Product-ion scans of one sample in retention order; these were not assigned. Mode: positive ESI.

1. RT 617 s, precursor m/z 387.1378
165.054|100; 135.044|24; 151.075|17; 201.053|12; 166.059|11; 217.085|11; 149.025|9; 157.065|9; 321.107|6; 298.084|6; 205.089|6; 187.072|5; 339.125|5; 167.069|4; 293.121|4

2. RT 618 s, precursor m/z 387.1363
165.055|100; 135.043|27; 151.075|19; 166.059|11; 149.025|10; 201.051|10; 157.066|10; 217.088|9; 187.074|8; 339.119|7; 205.087|7; 298.086|6; 320.104|5; 173.061|5; 136.050|5; 369.122|4

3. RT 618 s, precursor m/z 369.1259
135.044|100; 165.054|14; 151.074|12; 339.126|7; 136.047|6; 189.092|6; 219.102|5

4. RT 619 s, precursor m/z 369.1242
135.044|100; 165.055|18; 151.076|13; 136.046|9; 339.122|8; 189.091|5; 219.098|4

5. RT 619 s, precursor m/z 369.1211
135.044|100; 165.055|24; 339.119|12; 151.076|11; 136.046|6; 189.092|6

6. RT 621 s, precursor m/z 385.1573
165.054|100; 135.043|35; 151.072|29; 217.086|12; 298.082|12; 149.024|10; 81.031|8; 167.074|8; 339.117|7; 321.112|7; 166.061|7; 201.054|7; 173.070|6; 189.055|6; 351.130|5; 179.071|5; 309.110|5; 188.079|5; 333.107|5; 105.032|5; 203.102|4; 320.099|4

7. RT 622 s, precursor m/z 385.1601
165.053|100; 135.043|20; 151.074|20; 217.084|19; 157.067|11; 339.124|10; 149.022|7; 309.101|7; 205.087|6; 201.053|6; 321.145|5; 166.052|5; 340.121|5; 187.068|5; 324.121|5; 284.104|4; 298.083|4; 219.123|4; 311.128|4

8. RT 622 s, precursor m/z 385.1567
165.054|100; 151.075|27; 135.043|18; 167.067|13; 149.023|12; 217.088|10; 339.117|7; 161.095|7; 321.114|7; 81.032|7; 201.061|7; 351.126|7; 298.089|6; 157.063|6; 187.079|6; 144.098|5; 181.087|5; 323.129|5; 107.042|4; 136.054|4; 205.080|4; 284.089|4

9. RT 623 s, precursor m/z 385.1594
165.054|100; 135.043|32; 151.073|16; 201.053|10; 157.067|10; 149.023|10; 136.046|8; 298.080|7; 217.090|7; 309.114|6; 189.091|5; 205.086|5; 320.109|5; 187.068|5; 299.082|5; 305.096|5; 297.061|5; 281.115|4; 339.124|4; 129.082|4; 247.104|4; 321.115|4

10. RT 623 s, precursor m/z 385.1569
165.055|100; 135.044|27; 151.074|17; 339.125|15; 157.066|13; 217.083|11; 166.060|11; 309.104|9; 205.095|8; 203.085|8; 298.077|8; 235.097|7; 201.068|7; 149.018|7; 351.132|7; 337.973|6; 202.103|6; 136.061|6; 298.120|6; 321.120|5; 306.160|5; 149.046|5

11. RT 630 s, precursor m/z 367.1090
135.044|100; 165.054|31; 149.020|28; 151.074|28; 339.120|14; 136.047|12; 189.086|4; 201.053|4; 219.103|4; 203.070|4

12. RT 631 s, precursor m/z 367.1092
135.045|100; 165.053|21; 149.022|20; 151.077|18; 339.125|16; 217.124|6; 136.049|6; 191.137|4

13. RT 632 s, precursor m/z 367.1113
135.044|100; 149.022|18; 151.075|18; 165.054|14; 136.045|8; 339.125|8; 189.089|5; 136.085|4; 201.051|4; 173.060|4

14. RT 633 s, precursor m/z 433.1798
219.103|100; 167.072|42; 205.086|38; 231.101|28; 181.084|19; 279.119|19; 249.110|18; 217.087|18; 204.076|17; 173.065|14; 220.098|12; 397.167|11; 345.117|11; 344.122|10; 232.105|10; 366.128|9; 188.082|8; 206.085|8; 174.068|7; 368.157|6; 371.195|6; 329.100|6

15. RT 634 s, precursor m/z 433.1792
219.102|100; 231.100|36; 181.085|32; 167.070|30; 205.085|29; 249.108|23; 204.077|20; 220.102|18; 217.090|16; 344.122|15; 121.065|14; 220.133|13; 149.057|13; 166.060|10; 173.060|9; 397.156|8; 161.058|8; 365.155|8; 330.146|7; 261.117|7; 188.082|7; 192.080|6

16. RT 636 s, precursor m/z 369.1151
135.044|100; 151.074|35; 149.023|24; 339.121|17; 165.055|15; 136.050|14; 150.027|6; 333.106|5; 321.105|4; 189.088|4

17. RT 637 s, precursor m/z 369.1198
135.044|100; 149.024|37; 165.053|31; 151.075|29; 189.092|11; 339.122|8; 369.124|7; 136.044|7; 121.025|6; 333.107|6; 166.057|5; 193.045|4; 351.125|4

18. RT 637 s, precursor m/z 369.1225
135.043|100; 149.022|25; 151.074|21; 165.052|14; 136.046|12; 339.116|9; 152.073|6; 219.100|5; 189.093|4; 150.023|4

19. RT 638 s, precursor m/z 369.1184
135.045|100; 149.023|57; 151.076|34; 165.054|22; 339.121|9; 136.045|7; 333.105|7; 189.100|6; 203.069|4

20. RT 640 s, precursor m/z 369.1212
135.044|100; 149.023|48; 151.075|34; 339.119|13; 165.055|12; 136.046|11; 333.114|9; 152.081|7; 150.029|5; 189.097|4

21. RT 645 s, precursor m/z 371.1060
135.043|100; 149.023|40; 151.075|19; 136.046|19; 165.055|12; 369.132|7; 339.119|7; 340.123|6; 219.096|4; 201.052|4

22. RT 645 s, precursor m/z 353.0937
135.044|100; 149.024|14; 136.044|11; 323.096|7; 65.038|4; 353.098|4; 178.158|4; 293.082|4

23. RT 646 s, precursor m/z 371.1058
135.045|100; 149.022|64; 136.048|18; 151.073|16; 165.053|14; 339.121|7; 219.099|7; 293.079|6; 151.038|6; 201.056|6; 305.087|6; 150.025|5; 152.081|5; 189.064|5; 135.108|5; 340.122|5; 287.077|4; 323.103|4; 259.077|4

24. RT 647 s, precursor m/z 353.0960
135.044|100; 323.097|12; 149.025|10; 136.044|8; 173.057|8; 353.096|6; 143.059|5; 149.139|4

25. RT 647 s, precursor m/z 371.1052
135.044|100; 149.023|60; 136.050|16; 151.075|14; 165.054|13; 150.023|8; 323.091|8; 201.053|8; 339.129|6; 151.038|6; 317.082|5; 189.052|5; 219.095|5; 369.131|5; 235.075|4

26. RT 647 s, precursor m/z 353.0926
135.045|100; 149.026|14; 136.047|11; 201.058|6; 271.248|6; 323.087|6; 143.047|5; 165.052|5; 323.150|5

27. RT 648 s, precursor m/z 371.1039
135.043|100; 149.022|93; 165.054|29; 136.046|23; 151.075|21; 201.055|14; 323.100|14; 369.144|11; 150.027|11; 219.100|10; 152.079|7; 340.131|7; 157.060|7; 189.057|7; 151.044|7; 333.101|7; 339.121|7; 319.099|6; 187.073|6; 324.099|6; 157.094|6; 191.075|6

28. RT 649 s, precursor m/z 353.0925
135.043|100; 323.088|15; 149.020|14; 201.064|8; 136.048|7; 165.056|6; 174.097|5; 223.164|5

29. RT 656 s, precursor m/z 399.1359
135.044|100; 149.023|36; 181.086|29; 195.065|18; 369.135|15; 136.048|13; 166.058|12; 249.116|9; 201.055|8; 344.103|7; 370.131|6; 349.140|6; 149.068|6; 219.094|5; 173.062|5; 195.109|5; 157.063|5; 245.121|5; 259.205|5

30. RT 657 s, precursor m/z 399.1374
135.045|100; 181.083|23; 149.023|19; 195.067|19; 369.133|15; 136.044|14; 219.098|6; 249.109|5; 201.054|5; 173.059|4; 203.067|4; 201.090|4

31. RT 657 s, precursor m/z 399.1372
135.045|100; 181.089|17; 136.047|11; 195.065|10; 149.019|10; 369.131|8; 219.101|5

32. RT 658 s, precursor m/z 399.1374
135.043|100; 195.065|21; 181.088|11; 369.132|10; 399.139|8; 136.048|8; 219.097|8; 249.110|5; 201.059|4

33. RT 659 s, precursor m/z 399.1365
135.044|100; 195.067|15; 399.141|14; 181.084|14; 369.131|13; 136.048|10; 149.020|8; 249.109|6; 201.053|5; 219.105|4

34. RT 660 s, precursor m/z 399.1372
135.043|100; 195.063|16; 399.142|13; 369.135|12; 181.084|11; 136.046|9; 149.025|5; 219.101|5; 249.111|4

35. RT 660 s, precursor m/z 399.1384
135.044|100; 369.128|18; 195.067|13; 136.047|11; 181.086|10; 399.138|10; 249.107|5; 149.029|4

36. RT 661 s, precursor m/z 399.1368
135.044|100; 195.065|20; 399.142|13; 369.134|11; 136.046|11; 181.086|10; 149.023|5; 370.135|5; 219.097|4; 249.117|4

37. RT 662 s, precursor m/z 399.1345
135.044|100; 195.065|19; 369.129|15; 181.085|13; 399.140|12; 136.047|6

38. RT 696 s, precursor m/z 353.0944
135.042|100; 149.017|14; 173.054|8; 201.095|8; 136.046|8; 201.062|8; 203.071|6; 323.092|6; 149.120|5

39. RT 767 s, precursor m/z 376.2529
302.189|100; 293.199|44; 292.202|35; 209.125|30; 303.216|24; 294.165|23; 125.069|18

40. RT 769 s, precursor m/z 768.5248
376.257|100; 393.288|66; 377.264|23; 394.282|18; 622.714|5; 752.498|5

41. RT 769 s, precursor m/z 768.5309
376.258|100; 393.284|61; 377.261|24; 394.284|21

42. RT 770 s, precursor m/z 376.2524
302.186|100; 293.187|76; 292.203|70; 209.130|37; 358.247|25; 303.199|16; 294.182|12; 275.177|12; 218.123|11; 210.129|10; 219.114|9; 294.237|8; 126.073|7; 105.970|6; 208.148|6; 57.069|5; 191.111|5; 302.793|5; 370.093|5

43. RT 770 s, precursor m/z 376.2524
302.187|100; 292.201|89; 293.184|82; 209.131|37; 303.195|26; 275.170|19; 294.190|17; 358.247|17; 218.123|10; 125.072|7; 126.054|5; 208.167|5; 164.107|5; 359.312|4; 359.248|4

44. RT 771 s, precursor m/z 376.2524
302.185|100; 293.190|85; 292.201|83; 209.130|48; 303.187|28; 358.242|24; 294.186|20; 275.176|15; 218.127|13; 208.144|9; 126.055|9; 359.251|7; 210.120|6; 294.341|5; 57.072|5; 219.122|5

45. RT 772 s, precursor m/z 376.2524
302.184|100; 293.188|74; 292.201|61; 209.130|28; 303.189|23; 358.248|13; 294.185|12; 275.173|12; 210.120|7; 219.115|7; 292.277|7; 359.251|6; 274.185|6; 276.182|5; 125.069|5; 218.125|5; 208.147|4; 211.139|4

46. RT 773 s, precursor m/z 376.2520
302.184|100; 292.203|62; 293.186|58; 209.128|36; 275.171|17; 303.194|14; 358.252|13; 294.187|11; 208.151|6; 359.246|6; 219.111|5; 218.128|5; 210.120|5; 274.185|4

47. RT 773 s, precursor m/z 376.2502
302.186|100; 292.204|60; 293.185|49; 209.126|30; 358.252|19; 275.177|16; 303.190|13; 210.115|10; 126.047|7; 218.128|7; 294.184|7; 275.244|5; 219.120|5; 359.249|5

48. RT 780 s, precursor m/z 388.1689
135.043|100; 151.074|62; 173.061|55; 189.089|50; 187.076|21; 185.058|21; 203.105|20; 175.074|19; 203.075|17; 231.101|14; 335.127|14; 201.094|14; 323.125|13; 151.037|11; 174.065|11; 205.088|10; 177.092|10; 136.045|9; 161.069|8; 167.075|8; 282.083|8; 131.048|8

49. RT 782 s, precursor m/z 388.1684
135.043|100; 173.060|64; 151.074|60; 189.091|39; 203.106|20; 177.090|17; 323.127|16; 203.071|15; 187.075|14; 174.065|14; 185.060|13; 136.046|12; 335.129|12; 231.102|12; 201.090|12; 190.093|11; 157.060|10; 131.048|9; 161.060|9; 167.071|9; 283.092|9; 353.133|8

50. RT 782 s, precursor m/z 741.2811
233.080|100; 353.136|91; 203.071|51; 173.059|33; 189.089|33; 249.112|31; 335.127|30; 135.044|25; 354.142|23; 219.100|17; 234.087|15; 283.092|14; 323.123|13; 231.099|13; 151.076|10; 201.091|10; 336.126|8; 204.075|7; 185.059|7; 282.090|6; 187.072|6; 250.113|6

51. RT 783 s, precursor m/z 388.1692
135.044|100; 173.058|76; 151.075|73; 189.091|43; 201.088|26; 203.103|20; 185.060|19; 323.131|18; 203.072|15; 174.063|15; 177.092|14; 161.058|14; 136.048|14; 187.074|10; 152.079|9; 231.104|8; 335.120|7; 282.088|7; 159.043|7; 233.082|7; 175.078|6; 324.122|6

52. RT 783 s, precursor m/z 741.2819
233.081|100; 353.139|87; 203.069|55; 173.060|38; 249.112|35; 335.128|32; 135.045|31; 201.089|22; 231.102|21; 189.089|21; 219.098|21; 354.140|21; 323.129|19; 234.083|17; 283.092|14; 282.086|10; 151.075|9; 204.072|7; 324.134|7; 232.106|6; 187.074|6; 185.054|6

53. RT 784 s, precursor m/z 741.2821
233.081|100; 353.137|86; 203.072|51; 173.059|33; 335.124|32; 249.110|32; 135.044|28; 354.136|26; 189.093|23; 231.104|18; 234.081|18; 323.126|18; 201.093|18; 219.100|16; 151.075|14; 283.098|9; 282.096|8; 336.125|7; 336.163|7; 185.059|6; 136.049|6; 250.115|6

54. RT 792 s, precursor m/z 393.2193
376.262|100; 377.259|25; 95.050|22; 201.127|14; 191.143|13; 219.136|11; 133.099|9; 175.146|9; 297.175|8; 95.085|5; 378.251|4; 119.084|4; 123.076|4; 251.156|4

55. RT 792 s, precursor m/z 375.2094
95.048|100; 201.126|54; 83.047|51; 191.143|34; 315.196|27; 297.188|17; 302.178|13; 119.084|13; 175.140|13; 293.187|12; 269.184|11; 219.111|11; 316.198|10; 67.055|10; 113.093|10; 202.134|10; 271.172|10; 133.112|8; 219.174|8; 292.203|8; 159.115|7; 207.120|7

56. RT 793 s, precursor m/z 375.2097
95.049|100; 83.049|70; 201.127|67; 315.201|43; 191.141|36; 67.056|32; 119.085|18; 203.138|16; 175.144|15; 231.135|15; 113.094|14; 173.130|14; 293.190|14; 333.201|13; 177.127|12; 269.185|12; 219.135|11; 121.098|11; 96.053|10; 202.130|10; 297.185|10; 233.161|8

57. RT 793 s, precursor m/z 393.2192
376.261|100; 191.144|44; 201.127|44; 219.137|43; 95.048|41; 297.172|31; 377.260|25; 175.147|22; 255.157|19; 133.104|19; 119.086|12; 113.095|11; 67.053|9; 237.146|8; 83.052|8; 298.182|7; 192.153|7; 175.104|7; 109.108|6; 141.054|6; 176.145|6; 256.161|6

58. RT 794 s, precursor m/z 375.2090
95.050|100; 83.049|55; 201.125|39; 315.192|37; 191.143|19; 67.053|15; 297.183|14; 113.094|14; 95.078|13; 202.128|11; 175.147|10; 173.127|10; 133.100|9; 233.149|8; 119.082|7; 189.126|7; 316.221|6; 135.080|6; 192.150|6; 111.045|6; 135.122|5; 96.050|5

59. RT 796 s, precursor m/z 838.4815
393.225|100; 411.234|71; 375.218|70; 428.263|52; 297.174|27; 394.227|22; 333.205|22; 376.220|17; 309.168|16; 412.243|15; 429.262|12; 315.195|11; 175.146|6; 395.231|5; 113.096|5; 376.294|5; 396.224|5; 357.207|4; 251.158|4; 298.186|4; 305.208|4

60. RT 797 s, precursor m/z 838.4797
393.229|100; 411.237|86; 428.263|73; 375.215|66; 394.232|31; 333.209|27; 297.170|25; 376.219|23; 412.231|20; 309.170|18; 315.193|16; 429.259|11; 428.331|11; 113.098|8; 205.159|7; 394.325|6; 334.245|6; 175.144|6; 323.188|5; 298.174|5; 316.210|5; 377.267|5

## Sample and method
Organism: Eremophila ternifolia
Mass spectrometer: micrOTOF-Q II
Study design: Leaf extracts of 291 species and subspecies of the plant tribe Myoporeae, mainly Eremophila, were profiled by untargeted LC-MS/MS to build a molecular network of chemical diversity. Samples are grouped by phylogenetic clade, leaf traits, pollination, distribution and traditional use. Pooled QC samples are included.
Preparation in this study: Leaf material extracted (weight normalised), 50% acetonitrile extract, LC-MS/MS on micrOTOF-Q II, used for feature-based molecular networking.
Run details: material: leaf extract; setting: eremean; phylogenetic clade: h3
Study: Plant tribe Myoporeae: 291 species and subspecies
